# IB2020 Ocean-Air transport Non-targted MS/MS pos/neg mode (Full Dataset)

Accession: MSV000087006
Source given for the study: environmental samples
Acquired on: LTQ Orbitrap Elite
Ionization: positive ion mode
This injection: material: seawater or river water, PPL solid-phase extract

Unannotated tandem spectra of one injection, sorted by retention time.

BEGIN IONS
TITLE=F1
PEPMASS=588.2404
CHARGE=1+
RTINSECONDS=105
222.0752 100
224.0906 84
347.1432 51
238.1065 50
520.1884 24
488.1625 16
588.2347 10
233.0914 10
460.1678 9
261.0864 9
279.0975 9
210.0766 8
299.1228 8
242.1013 8
235.1081 8
502.1789 8
430.1524 8
447.1575 5
303.9758 5
452.9948 5
429.1509 5
162.0555 5
269.2154 5
247.2045 5
281.1158 5
182.9967 5
195.0284 5
142.9576 4
142.1830 4
371.1263 4
97.9283 4
END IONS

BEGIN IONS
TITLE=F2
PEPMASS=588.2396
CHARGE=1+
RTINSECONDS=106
222.0753 100
224.0909 83
347.1434 48
238.1064 38
520.1895 23
488.1612 16
233.0913 10
279.0966 10
299.1231 9
430.1584 9
552.2147 9
460.1643 8
210.0761 8
429.1510 8
281.1130 7
235.1071 7
588.2332 7
261.0860 6
242.1011 6
502.1768 6
320.7039 5
462.1852 5
410.1319 5
371.1254 5
195.0748 4
424.1492 4
274.1284 4
370.9265 4
267.0963 4
320.6631 4
164.0702 4
352.3503 4
256.1182 3
272.0275 3
234.0511 3
267.2056 3
END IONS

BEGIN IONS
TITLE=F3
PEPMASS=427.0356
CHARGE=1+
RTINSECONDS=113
427.0345 100
269.1123 78
271.1279 32
299.1231 11
300.1303 7
285.1068 6
241.1185 5
244.0824 4
409.1240 4
253.1177 3
283.1291 3
257.0773 3
363.1199 2
239.1033 2
213.0886 2
332.1190 2
END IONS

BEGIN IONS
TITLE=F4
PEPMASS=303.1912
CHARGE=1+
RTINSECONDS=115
70.0647 100
303.1953 76
183.1486 69
206.1381 47
285.1797 29
211.1073 18
211.1437 12
86.0961 12
216.1220 11
188.1273 8
285.1259 7
261.0860 6
285.0855 6
257.1541 5
229.1206 4
285.1495 4
275.1010 3
103.0385 3
243.1348 3
187.0750 3
259.1066 3
255.2572 3
71.9474 2
229.1603 2
215.1066 2
142.0859 2
175.1293 2
END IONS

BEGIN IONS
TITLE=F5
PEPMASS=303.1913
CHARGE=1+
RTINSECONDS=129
70.0647 100
190.1068 95
183.1486 45
206.1381 37
285.1802 31
216.1229 14
211.1434 14
86.0959 13
285.1233 7
188.1277 7
285.0866 5
257.0807 5
103.0380 4
243.1369 4
172.0958 3
285.1510 3
275.1386 3
275.1032 3
257.1164 2
243.0638 2
239.1418 2
END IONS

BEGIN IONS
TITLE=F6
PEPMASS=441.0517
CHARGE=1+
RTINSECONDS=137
441.0498 100
283.1277 79
285.1432 35
313.1380 12
299.1224 8
314.1470 5
258.0959 4
271.0918 4
267.1326 4
253.1187 3
297.1436 3
227.1017 3
251.1018 3
226.0710 3
241.1179 3
426.0237 3
423.1356 2
223.1075 2
254.1256 2
265.1180 2
217.0938 2
230.1020 2
255.1335 2
255.0984 2
259.0910 2
END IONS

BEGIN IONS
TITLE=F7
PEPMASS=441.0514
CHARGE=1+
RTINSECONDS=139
441.0495 100
283.1277 81
285.1430 38
313.1380 15
299.1223 8
297.1429 6
423.1334 5
258.0952 5
314.1456 4
405.1213 4
253.1162 4
271.0911 3
255.1320 3
226.0695 3
223.1062 3
377.1258 3
267.1311 2
426.0206 2
240.0847 2
251.1013 2
285.1107 2
227.1019 2
217.0931 2
379.1360 2
332.1154 2
241.1173 2
94.0422 2
296.1339 2
170.0809 2
259.0925 2
279.0982 2
381.1257 2
249.0674 2
END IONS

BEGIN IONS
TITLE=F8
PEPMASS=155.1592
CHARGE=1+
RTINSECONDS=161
155.1585 100
121.0975 71
92.0600 26
91.0537 15
END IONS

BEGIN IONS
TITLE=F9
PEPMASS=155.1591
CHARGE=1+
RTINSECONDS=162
155.1585 100
121.0975 74
92.0599 27
91.0537 15
END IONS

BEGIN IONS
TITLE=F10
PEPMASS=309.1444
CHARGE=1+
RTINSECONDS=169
309.1450 100
291.1340 25
291.0981 8
263.1398 5
224.1024 4
249.0888 4
292.1191 3
277.1195 3
249.1255 3
264.1222 3
291.1699 3
263.1039 2
246.1109 2
247.1083 2
266.1262 2
281.1172 2
273.1217 2
217.0855 2
221.1177 2
248.1282 2
292.0815 2
274.1079 2
113.0346 1
265.1221 1
236.1277 1
267.1359 1
235.1106 1
245.0813 1
124.0762 1
247.1449 1
273.0846 1
219.1148 1
189.0917 1
281.1510 1
277.0870 1
265.1555 1
END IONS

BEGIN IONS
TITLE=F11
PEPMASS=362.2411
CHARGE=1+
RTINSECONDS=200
362.2397 100
362.1998 5
361.2203 1
361.1791 1
END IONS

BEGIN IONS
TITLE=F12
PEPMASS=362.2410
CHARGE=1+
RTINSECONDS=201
362.2388 100
200.1637 1
END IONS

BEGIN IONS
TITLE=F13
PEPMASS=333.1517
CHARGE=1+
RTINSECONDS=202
333.1506 100
316.1889 1
END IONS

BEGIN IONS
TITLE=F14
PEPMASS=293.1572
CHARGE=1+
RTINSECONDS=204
293.1567 100
171.1204 89
172.1238 6
275.1466 5
105.0331 4
153.1099 2
END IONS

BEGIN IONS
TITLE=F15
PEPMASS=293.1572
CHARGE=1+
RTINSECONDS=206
293.1567 100
171.1203 88
172.1236 6
275.1463 5
105.0331 4
153.1098 2
END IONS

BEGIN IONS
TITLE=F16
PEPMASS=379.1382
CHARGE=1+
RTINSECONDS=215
379.1408 100
361.1348 28
361.1786 17
333.1386 15
315.1251 12
287.1263 10
347.1219 9
343.1206 8
319.1232 8
347.1613 8
301.1051 7
241.1217 6
317.1397 5
269.1181 5
343.1580 5
297.1126 5
361.2161 5
362.1228 4
273.1142 4
259.1335 4
236.0951 4
283.0964 4
305.1480 4
257.1174 4
329.1112 4
281.1505 4
255.1013 3
189.0909 3
362.1622 3
259.0969 3
215.1072 3
325.1072 3
351.1516 3
271.1338 3
161.0968 3
227.1083 3
END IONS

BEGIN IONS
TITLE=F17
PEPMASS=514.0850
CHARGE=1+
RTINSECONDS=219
496.0728 100
210.1478 9
192.1380 6
368.1615 6
242.0932 6
496.1654 5
336.0434 4
238.1430 4
366.0552 3
350.1505 2
478.0598 2
END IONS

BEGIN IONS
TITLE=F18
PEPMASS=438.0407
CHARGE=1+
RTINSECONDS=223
266.1381 100
311.1356 64
252.1225 62
238.1068 41
296.1121 30
438.0403 19
265.1304 16
192.1014 15
310.1279 11
293.1251 10
248.1272 9
251.1143 8
191.1064 8
166.0982 7
220.1326 7
220.0957 6
146.0443 6
152.0704 6
264.1219 6
87.0312 5
178.0859 5
213.9348 5
206.1173 5
246.1117 5
173.0955 5
234.1120 4
392.0352 4
247.1201 4
112.0392 4
219.1241 3
74.0361 3
224.0914 3
100.0390 3
115.0626 3
93.0695 3
233.1032 3
END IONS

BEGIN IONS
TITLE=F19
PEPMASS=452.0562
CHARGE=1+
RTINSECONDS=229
280.1535 100
325.1512 9
266.1381 8
238.1068 7
252.1223 5
324.1432 5
225.0987 5
206.1159 3
434.1843 3
222.1495 3
126.0550 2
434.2536 2
END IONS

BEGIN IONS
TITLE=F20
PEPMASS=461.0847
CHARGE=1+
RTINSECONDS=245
461.0862 100
198.9607 17
232.1449 16
231.1373 16
121.1007 14
163.0749 14
249.0126 13
161.1318 12
181.0851 11
171.1161 11
443.0758 11
131.0157 11
121.0642 10
93.0692 10
81.0694 9
161.0262 9
229.0882 9
182.9660 9
113.0228 8
122.1084 8
143.0155 8
208.9809 7
135.1165 7
135.0802 7
185.1319 7
173.1319 7
147.1162 7
119.0157 7
359.0491 7
107.0849 6
289.0435 6
133.1007 6
317.0391 6
95.0850 6
119.0845 6
123.1164 5
END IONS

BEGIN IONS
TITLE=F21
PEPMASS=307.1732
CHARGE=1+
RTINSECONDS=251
185.1360 100
307.1725 68
186.1393 8
END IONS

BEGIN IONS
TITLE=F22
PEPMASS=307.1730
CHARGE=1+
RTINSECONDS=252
185.1359 100
307.1724 81
186.1392 8
END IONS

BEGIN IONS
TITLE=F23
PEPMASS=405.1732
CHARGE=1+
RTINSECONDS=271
405.1722 100
END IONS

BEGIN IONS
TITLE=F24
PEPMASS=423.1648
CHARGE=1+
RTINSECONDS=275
423.1593 100
405.1506 16
359.1493 12
341.1396 10
363.1469 9
361.1606 9
377.1632 9
299.1266 8
387.1403 7
345.1326 6
405.1956 6
303.1233 6
317.1392 6
379.1753 6
331.1542 6
379.1348 6
271.1337 6
289.1074 6
327.1243 6
391.1404 6
123.0808 5
349.1321 5
313.1434 5
253.1229 5
285.1137 5
229.1227 5
273.1114 4
165.0910 4
289.1450 4
245.1178 4
331.1196 4
259.1333 4
151.0760 4
255.1389 4
173.0959 4
241.1225 3
END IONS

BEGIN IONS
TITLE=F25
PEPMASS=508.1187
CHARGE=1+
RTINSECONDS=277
508.1167 100
118.0494 15
199.1475 12
376.1103 5
364.2084 2
215.1439 2
490.1787 2
105.0700 1
143.0856 1
157.1013 1
200.1654 1
163.1123 1
161.1328 1
227.1430 1
332.1470 1
380.2798 1
476.1595 1
109.1016 1
432.0803 1
230.9675 1
384.1456 1
206.8760 1
266.0525 1
316.1206 1
245.1543 1
214.2109 1
98.9810 1
151.9995 1
95.0491 1
239.7631 1
236.0847 1
319.0551 1
END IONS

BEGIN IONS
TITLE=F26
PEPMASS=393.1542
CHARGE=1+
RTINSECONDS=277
393.1488 100
375.1416 16
329.1362 11
89.0592 10
347.1480 10
133.0854 9
301.1426 8
375.1891 7
287.1256 6
357.1320 6
361.1338 6
333.1325 5
283.1318 5
269.1158 5
311.1249 5
329.1725 4
349.1544 4
315.1215 4
331.1501 4
357.1697 4
273.1101 4
227.1049 3
273.1460 3
297.1105 3
259.1309 3
255.1357 3
217.1208 3
271.1301 3
245.1157 3
311.1617 3
285.1462 3
215.1057 3
315.1573 3
149.0949 3
291.1205 3
319.1532 3
END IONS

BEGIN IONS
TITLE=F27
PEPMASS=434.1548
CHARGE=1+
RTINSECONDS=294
434.1530 100
138.1274 35
306.2419 13
416.1697 1
END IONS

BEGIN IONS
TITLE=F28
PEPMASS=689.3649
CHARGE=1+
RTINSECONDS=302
689.3624 100
190.1222 27
248.1275 20
615.3618 20
220.1328 10
616.3647 6
191.1271 3
307.1644 3
249.1308 3
221.1371 1
333.2132 1
330.9716 1
END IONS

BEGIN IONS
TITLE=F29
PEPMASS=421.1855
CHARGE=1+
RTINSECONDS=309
198.8974 100
421.1880 88
403.1677 15
119.9790 13
127.0386 11
403.1256 11
377.1501 10
357.1651 9
375.1830 8
160.9819 7
339.1542 7
361.1663 7
145.0494 7
385.1648 7
297.1457 7
389.1176 7
223.0623 7
359.1427 7
329.1345 7
315.1541 6
311.1600 6
343.1552 6
375.1356 6
212.9142 6
329.1703 6
357.1269 6
283.1296 5
301.1397 5
269.1511 5
343.1169 5
359.1779 5
118.9719 5
283.0942 5
315.1187 5
325.1402 5
229.1211 5
END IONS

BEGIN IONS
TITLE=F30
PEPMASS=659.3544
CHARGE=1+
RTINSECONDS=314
659.3512 100
176.1063 22
585.3511 21
586.3535 7
206.1167 3
234.1113 3
177.1104 3
277.1553 1
END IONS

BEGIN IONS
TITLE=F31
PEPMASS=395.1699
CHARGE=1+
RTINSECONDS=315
395.1652 100
377.1607 14
331.1539 10
317.1374 9
363.1425 8
271.1319 7
349.1648 7
303.1591 7
285.1485 7
313.1447 7
359.1503 7
303.1255 6
257.1164 6
299.1295 6
229.1227 6
275.1287 6
189.0914 6
203.1072 6
289.1088 6
377.1185 5
167.0709 5
231.1019 5
217.0867 5
165.0909 5
147.0807 5
163.0759 5
135.0806 5
225.1276 5
109.0651 5
219.1013 4
333.1677 4
247.0962 4
307.1190 4
265.1071 4
335.1542 4
273.1111 4
END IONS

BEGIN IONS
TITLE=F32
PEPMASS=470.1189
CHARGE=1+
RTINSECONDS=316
229.1820 100
298.2133 9
343.2132 7
308.2198 7
348.2516 7
290.2087 6
342.1576 5
407.1657 5
308.2567 4
230.1890 3
147.8447 3
243.8702 3
287.1617 3
250.1126 3
410.1549 3
278.0466 3
113.0585 3
397.4576 3
392.1326 3
321.1328 2
85.0281 2
121.9884 2
438.1641 2
91.9823 2
110.0963 2
211.1483 2
END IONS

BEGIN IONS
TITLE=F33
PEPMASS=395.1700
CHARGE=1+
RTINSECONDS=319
167.1061 100
149.0952 89
377.1525 81
359.1489 80
215.1092 76
317.1388 74
331.1545 73
363.1497 73
313.1424 62
299.1282 57
377.1938 57
271.1316 54
121.1008 53
303.1231 52
335.1543 51
349.1772 50
243.1382 47
289.1432 46
333.1685 43
285.1492 42
257.1172 41
333.2041 40
303.1597 40
205.1219 37
189.0914 36
231.1021 36
245.1169 35
151.0749 35
175.1115 34
229.1229 34
93.0699 33
247.1318 33
179.1065 33
233.1172 33
217.1229 32
253.1233 31
END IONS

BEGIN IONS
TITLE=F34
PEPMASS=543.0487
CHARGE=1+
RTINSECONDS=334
543.0468 100
415.1352 44
301.0677 12
302.0753 12
315.0828 9
303.0821 3
397.1235 3
331.0768 3
525.2098 2
222.9732 2
330.0716 1
385.1214 1
119.0846 1
203.0697 1
297.7039 1
155.0694 1
216.0365 1
67.9157 1
END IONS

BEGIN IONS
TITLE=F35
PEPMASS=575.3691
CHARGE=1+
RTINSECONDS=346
575.3684 100
557.3571 67
539.3429 12
219.0993 4
147.0801 4
275.1249 3
103.0386 3
135.1172 3
95.0491 3
135.0796 3
99.0437 3
213.1256 2
157.1014 2
222.9749 2
457.3916 2
93.1024 2
70.9029 2
79.9757 2
118.0531 2
180.8391 2
68.9395 2
END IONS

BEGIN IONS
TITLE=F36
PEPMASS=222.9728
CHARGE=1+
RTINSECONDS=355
222.9723 100
96.0678 23
95.0600 2
END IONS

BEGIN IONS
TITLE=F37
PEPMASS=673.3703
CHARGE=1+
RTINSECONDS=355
673.3690 100
156.1012 46
176.1063 36
585.3510 35
206.1160 8
396.2405 5
234.1114 5
84.9540 4
371.1159 3
573.8792 3
58.0223 3
90.9544 3
187.9223 3
181.0819 3
82.9201 3
349.0951 3
328.6649 3
85.9008 3
END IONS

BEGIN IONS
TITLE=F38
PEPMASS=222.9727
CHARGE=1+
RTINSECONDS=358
222.9721 100
96.0677 22
95.0600 2
END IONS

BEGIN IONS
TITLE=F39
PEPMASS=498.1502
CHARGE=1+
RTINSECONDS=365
271.2286 100
303.2183 13
229.1818 10
329.1978 8
371.2444 7
498.1447 5
218.1898 4
270.2209 4
272.2358 4
342.2054 4
328.1901 3
242.1896 2
END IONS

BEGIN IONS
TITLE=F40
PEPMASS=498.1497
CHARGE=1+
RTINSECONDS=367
271.2287 100
303.2184 12
229.1819 10
329.1977 8
371.2444 8
498.1489 4
270.2207 4
218.1897 4
342.2051 4
272.2363 3
328.1906 3
242.1897 2
END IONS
